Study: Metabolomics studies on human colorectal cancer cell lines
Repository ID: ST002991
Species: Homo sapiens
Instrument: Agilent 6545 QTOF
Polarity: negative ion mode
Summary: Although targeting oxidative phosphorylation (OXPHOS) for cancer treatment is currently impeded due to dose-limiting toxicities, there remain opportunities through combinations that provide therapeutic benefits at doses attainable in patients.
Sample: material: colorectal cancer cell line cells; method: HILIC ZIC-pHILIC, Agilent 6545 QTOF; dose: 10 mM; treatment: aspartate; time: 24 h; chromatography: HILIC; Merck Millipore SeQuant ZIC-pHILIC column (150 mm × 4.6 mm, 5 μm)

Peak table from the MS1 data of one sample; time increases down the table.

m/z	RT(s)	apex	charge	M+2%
78.977	1173	3.1e3	-	-
221.030	1173	2.7e3	-	-
214.932	1173	2.1e3	-	-
117.019	1174	3.9e3	-	-
214.914	1174	3.4e3	-	-
418.075	1174	3.2e3	1	-
371.537	1174	2.4e3	-	-
292.911	1174	6.2e3	-	-
237.143	1174	3.9e3	-	-
337.926	1176	3.1e3	-	-
146.040	1176	2.3e3	-	-
231.005	1176	2.2e3	-	-
247.453	1176	2.0e3	-	-
146.025	1176	4.7e3	-	-
101.025	1176	2.4e3	-	-
147.029	1176	2.2e3	-	-
162.049	1176	2.2e3	-	-
298.989	1176	2.2e3	-	-
61.999	1177	6.8e3	-	-
350.869	1177	3.7e3	-	-
170.997	1177	2.3e3	-	-
221.012	1178	6.7e3	-	-
242.051	1178	2.8e3	-	-
159.030	1178	2.2e3	-	-
244.984	1178	2.1e3	-	-
99.009	1178	5.5e3	-	-
194.906	1178	3.2e3	-	-
215.032	1178	2.4e3	-	-
283.029	1178	2.4e3	-	-
244.923	1178	2.3e3	-	-
359.140	1180	5.3e3	-	-
85.029	1180	2.7e3	-	-
241.029	1180	2.1e3	-	-
141.034	1180	1.9e3	-	-
125.024	1180	5.2e3	-	-
201.038	1180	5.0e3	-	-
205.069	1180	2.7e3	-	-
394.975	1181	5.9e3	-	-
310.876	1181	5.0e3	-	-
244.905	1181	5.0e3	-	-
205.052	1181	4.9e3	-	-
611.142	1181	2.7e3	1	-
137.987	1181	2.1e3	-	-
141.019	1182	3.3e3	-	-
339.903	1182	3.0e3	-	-
125.038	1182	2.7e3	-	-
239.041	1182	2.7e3	-	-
201.055	1182	2.4e3	-	-
239.022	1182	5.8e3	-	-
87.021	1182	5.8e3	-	-
417.094	1182	5.2e3	-	-
221.030	1182	3.5e3	-	-
99.021	1182	2.6e3	-	-
294.923	1182	2.1e3	-	-
117.033	1182	2.0e3	-	-
322.975	1182	2.0e3	-	-
306.097	1182	1.9e3	-	-
181.060	1183	6.3e3	-	-
181.077	1184	4.0e3	-	-
234.022	1184	3.1e3	-	-
244.923	1184	2.1e3	-	-
560.899	1185	3.7e3	-	-
331.000	1185	2.1e3	-	-
294.900	1186	3.2e3	-	-
223.045	1186	2.5e3	-	-
189.031	1187	2.2e3	-	-
394.997	1188	2.9e3	-	-
111.001	1188	2.5e3	-	-
190.014	1190	5.5e3	-	-
190.031	1190	3.2e3	-	-
244.924	1191	2.3e3	-	-
469.944	1193	2.4e3	-	-
259.920	1193	2.0e3	-	-
234.940	1193	2.9e3	-	-
432.814	1195	2.3e3	-	-
444.996	1195	2.1e3	-	-
448.789	1196	2.0e3	-	-
120.053	1197	5.9e3	-	-
326.850	1197	4.8e3	-	-
204.929	1197	4.5e3	-	-
326.872	1197	3.0e3	-	-
255.232	1198	2.6e3	-	-
482.960	1199	4.1e3	-	-
366.843	1199	3.0e3	-	-
603.985	1199	2.1e3	-	-
294.982	1199	2.1e3	-	-
382.817	1200	3.2e3	-	-
382.840	1200	2.0e3	-	-
560.899	1201	3.3e3	-	-
394.997	1201	2.9e3	-	-
257.930	1201	2.3e3	-	-
482.985	1201	2.4e3	-	-
204.913	1202	8.2e3	-	-
156.948	1203	5.6e3	-	-
435.081	1203	2.5e3	-	-
448.788	1203	2.3e3	-	-
345.000	1203	1.9e3	-	-
260.879	1204	5.4e3	-	-
464.762	1204	2.0e3	-	-
417.094	1205	4.2e3	-	-
281.003	1205	2.2e3	-	-
331.001	1205	2.6e3	-	-
78.977	1207	3.1e3	-	-
394.998	1207	2.5e3	-	-
156.960	1208	2.9e3	-	-
239.158	1210	2.1e3	-	-
231.004	1211	2.5e3	-	-
138.942	1213	7.9e3	-	-
331.002	1213	2.0e3	-	-
100.986	1216	4.2e3	-	-
245.918	1216	2.0e3	-	-
260.901	1216	2.5e3	-	-
281.002	1216	2.2e3	-	-
144.975	1218	3.9e3	-	-
238.977	1218	1.9e3	-	-
236.879	1220	3.6e3	-	-
96.990	1220	4.1e3	-	-
414.766	1220	2.5e3	-	-
394.998	1221	2.5e3	-	-
174.956	1222	5.1e3	-	-
138.956	1222	4.2e3	-	-
220.905	1224	5.5e3	-	-
164.987	1224	2.3e3	-	-
120.053	1225	5.5e3	-	-
398.791	1225	3.9e3	-	-
560.900	1225	3.2e3	-	-
398.815	1225	2.3e3	-	-
417.095	1226	3.2e3	-	-
154.077	1226	5.8e3	-	-
464.762	1226	3.1e3	-	-
444.995	1226	2.1e3	-	-
358.820	1228	3.5e3	-	-
400.789	1228	2.0e3	-	-
155.962	1229	2.2e3	-	-
96.960	1229	2.2e3	-	-
342.825	1230	5.3e3	-	-
85.041	1235	3.0e3	-	-
336.816	1235	2.1e3	-	-
85.030	1235	5.3e3	-	-
414.765	1236	3.7e3	-	-
496.710	1237	3.0e3	-	-
292.847	1237	2.0e3	-	-
358.798	1238	6.1e3	-	-
374.773	1238	3.2e3	-	-
173.025	1238	2.1e3	-	-
276.873	1239	3.2e3	-	-
72.970	1240	5.6e3	-	-
173.007	1240	4.1e3	-	-
238.859	1240	2.6e3	-	-
1047.904	1241	3.3e3	-	-
358.821	1241	2.9e3	-	-
331.001	1241	1.9e3	-	-
281.003	1241	2.3e3	-	-
129.034	1242	2.6e3	-	-
111.021	1243	5.5e3	-	-
116.973	1244	5.8e3	-	-
260.902	1244	2.1e3	-	-
162.949	1245	2.0e3	-	-
129.019	1245	5.7e3	-	-
480.736	1245	3.0e3	-	-
603.986	1245	2.3e3	-	-
414.789	1245	2.0e3	-	-
87.009	1247	4.7e3	-	-
188.997	1248	4.6e3	-	-
87.021	1250	2.4e3	-	-
134.916	1251	2.1e3	-	-
331.001	1251	2.0e3	-	-
88.988	1251	4.7e3	-	-
276.853	1252	6.8e3	-	-
96.960	1254	7.8e3	-	-
358.820	1254	3.1e3	-	-
281.002	1254	2.3e3	-	-
222.885	1254	2.3e3	-	-
89.000	1255	2.8e3	-	-
292.827	1256	3.7e3	-	-
360.796	1256	2.4e3	-	-
258.941	1257	3.4e3	-	-
292.846	1257	2.0e3	-	-
236.878	1260	4.5e3	-	-
342.846	1260	3.0e3	-	-
72.981	1260	3.0e3	-	-
352.097	1260	2.7e3	-	-
480.761	1261	2.0e3	-	-
417.095	1262	3.6e3	-	-
154.915	1262	5.7e3	-	-
237.142	1265	3.3e3	-	-
78.978	1267	2.9e3	-	-
560.898	1268	2.7e3	-	-
231.005	1270	2.3e3	-	-
494.993	1270	2.0e3	-	-
166.054	1272	3.2e3	-	-
120.053	1274	5.3e3	-	-
344.978	1275	3.7e3	-	-
156.960	1275	2.1e3	-	-
257.925	1276	2.0e3	-	-
693.970	1278	2.0e3	-	-
398.814	1278	2.0e3	-	-
603.986	1279	2.3e3	-	-
111.002	1281	2.0e3	-	-
337.926	1282	2.5e3	-	-
560.899	1285	2.8e3	-	-
281.002	1287	2.7e3	-	-
169.098	1287	2.2e3	-	-
382.818	1288	2.7e3	-	-
80.996	1289	2.1e3	-	-
260.900	1290	3.1e3	-	-
174.971	1291	4.0e3	-	-
189.030	1292	2.7e3	-	-
544.966	1293	3.5e3	-	-
594.962	1293	1.9e3	-	-
144.991	1293	3.8e3	-	-
111.009	1295	2.0e3	-	-
255.233	1295	3.0e3	-	-
444.996	1295	2.3e3	-	-
188.981	1296	8.1e3	-	-
560.901	1297	2.8e3	-	-
326.872	1297	2.1e3	-	-
342.847	1297	2.0e3	-	-
326.851	1297	3.6e3	-	-
156.960	1299	3.6e3	-	-
180.989	1300	2.8e3	-	-
310.876	1301	2.2e3	-	-
111.002	1301	2.0e3	-	-
191.036	1303	2.7e3	-	-
366.843	1304	2.2e3	-	-
394.998	1304	2.7e3	-	-
616.982	1304	2.1e3	-	-
197.975	1304	1.9e3	-	-
258.940	1306	4.2e3	-	-
807.990	1306	2.5e3	-	-
270.939	1307	2.8e3	-	-
444.996	1308	2.4e3	-	-
579.027	1308	9.1e3	-	-
78.978	1309	2.8e3	-	-
638.963	1309	2.6e3	-	-
92.026	1309	2.5e3	-	-
601.008	1310	2.4e3	-	-
128.035	1310	2.1e3	-	-
494.994	1310	2.3e3	-	-
580.029	1312	2.0e3	1	-
313.951	1312	2.7e3	-	-
430.973	1312	1.9e3	-	-
435.084	1314	3.8e3	-	-
128.021	1315	3.9e3	-	-
234.941	1315	2.7e3	-	-
231.004	1316	2.5e3	-	-
174.971	1318	7.1e3	-	-
310.922	1318	3.2e3	-	-
326.031	1318	2.8e3	-	-
418.099	1318	2.1e3	-	-
234.923	1318	5.3e3	-	-
336.919	1319	2.0e3	-	-
257.925	1320	2.5e3	-	-
560.900	1320	2.7e3	-	-
394.998	1320	2.3e3	-	-
331.001	1322	2.2e3	-	-
352.098	1324	6.0e3	-	-
228.932	1325	2.6e3	-	-
370.868	1326	2.0e3	-	-
238.979	1326	3.1e3	-	-
353.079	1327	3.4e3	-	-
603.987	1327	2.3e3	-	-
111.001	1328	2.0e3	-	-
283.264	1329	2.6e3	-	-
416.088	1329	4.0e3	-	-
344.979	1329	3.7e3	-	-
310.876	1329	3.2e3	-	-
366.843	1329	2.2e3	-	-
244.906	1330	4.1e3	-	-
100.934	1330	3.8e3	-	-
100.946	1330	2.3e3	-	-
234.923	1333	5.9e3	-	-
242.980	1333	2.0e3	-	-
244.923	1333	2.0e3	-	-
560.901	1334	2.7e3	-	-
231.005	1334	2.5e3	-	-
156.946	1335	9.1e3	-	-
233.943	1335	4.8e3	-	-
116.941	1336	2.7e3	-	-
394.998	1336	2.5e3	-	-
418.100	1336	2.1e3	-	-
416.112	1337	2.4e3	-	-
170.997	1337	2.2e3	-	-
337.926	1339	2.4e3	-	-
164.999	1339	2.2e3	-	-
293.911	1339	2.0e3	-	-
241.965	1340	2.3e3	-	-
245.917	1340	2.1e3	-	-
144.045	1341	3.8e3	-	-
987.010	1341	2.7e3	-	-
281.002	1342	2.3e3	-	-
435.106	1342	2.2e3	-	-
115.920	1343	5.8e3	-	-
257.925	1343	2.3e3	-	-
353.081	1344	3.5e3	-	-
302.928	1344	2.4e3	-	-
137.951	1345	2.0e3	-	-
494.992	1345	2.0e3	-	-
234.922	1346	6.8e3	-	-
312.899	1346	2.2e3	-	-
233.039	1347	2.1e3	-	-
418.099	1347	3.0e3	-	-
96.960	1347	2.7e3	-	-
128.035	1347	2.4e3	-	-
103.999	1347	2.0e3	-	-
210.990	1348	3.1e3	-	-
313.952	1349	3.6e3	-	-
394.999	1349	2.6e3	-	-
281.002	1349	2.2e3	-	-
197.958	1349	3.8e3	-	-
336.921	1349	1.9e3	-	-
139.000	1351	3.3e3	-	-
325.184	1352	2.3e3	-	-
239.158	1352	2.4e3	-	-
96.990	1354	5.0e3	-	-
370.868	1354	2.3e3	-	-
132.923	1354	3.6e3	-	-
199.954	1355	2.2e3	-	-
198.971	1356	6.1e3	1	-
138.985	1356	6.1e3	-	-
120.053	1356	5.6e3	-	-
416.840	1356	1.9e3	-	-
237.143	1357	4.6e3	-	-
337.926	1357	2.3e3	-	-
444.996	1357	2.2e3	-	-
435.106	1357	2.0e3	-	-
416.112	1357	2.0e3	-	-
156.960	1358	5.4e3	-	-
210.972	1358	5.2e3	-	-
257.929	1358	2.4e3	-	-
258.940	1360	4.2e3	-	-
238.979	1360	3.9e3	-	-
188.955	1360	2.8e3	-	-
391.908	1361	3.5e3	-	-
188.035	1362	3.8e3	-	-
139.000	1362	2.9e3	-	-
352.859	1362	2.4e3	-	-
191.036	1362	2.0e3	-	-
189.032	1362	3.2e3	-	-
154.077	1362	2.8e3	-	-
188.052	1362	2.4e3	-	-
331.001	1364	2.0e3	-	-
214.914	1364	4.0e3	-	-
289.950	1365	2.1e3	-	-
395.000	1365	2.0e3	-	-
366.926	1366	3.4e3	-	-
494.993	1366	2.0e3	-	-
288.969	1367	5.7e3	-	-
188.939	1367	5.1e3	-	-
326.036	1367	2.4e3	-	-
329.092	1367	2.3e3	-	-
233.039	1368	2.1e3	-	-
120.053	1370	5.2e3	-	-
155.962	1370	7.2e3	-	-
196.904	1370	3.8e3	-	-
314.929	1370	2.0e3	-	-
189.031	1371	2.8e3	-	-
293.911	1371	2.3e3	-	-
233.942	1372	5.4e3	-	-
234.941	1372	4.2e3	-	-
223.171	1372	2.2e3	-	-
272.902	1375	2.5e3	-	-
293.175	1376	2.5e3	-	-
197.975	1376	2.3e3	-	-
122.967	1377	6.7e3	-	-
313.952	1377	4.8e3	-	-
418.099	1378	2.5e3	-	-
139.000	1378	2.3e3	-	-
214.931	1378	2.1e3	-	-
233.020	1379	3.7e3	-	-
435.106	1379	2.0e3	-	-
274.881	1379	3.0e3	-	-
310.876	1379	2.9e3	-	-
122.982	1380	3.1e3	-	-
417.096	1381	8.9e3	-	-
257.925	1384	2.4e3	-	-
137.951	1385	2.1e3	-	-
352.098	1386	5.7e3	-	-
228.931	1386	3.4e3	-	-
267.160	1386	2.1e3	-	-
287.953	1387	3.6e3	-	-
223.170	1387	2.7e3	-	-
311.901	1387	2.5e3	-	-
293.178	1387	2.3e3	-	-
144.061	1387	2.0e3	-	-
326.031	1388	3.2e3	-	-
139.014	1388	2.0e3	-	-
96.990	1389	4.6e3	-	-
78.977	1389	3.1e3	-	-
373.082	1389	2.3e3	-	-
238.997	1389	2.0e3	-	-
234.924	1390	8.3e3	-	-
603.987	1390	2.5e3	-	-
176.911	1390	1.9e3	-	-
293.891	1391	4.6e3	-	-
188.955	1391	3.2e3	-	-
115.934	1391	3.2e3	-	-
137.936	1392	4.0e3	-	-
199.954	1392	2.1e3	-	-
313.952	1393	3.8e3	-	-
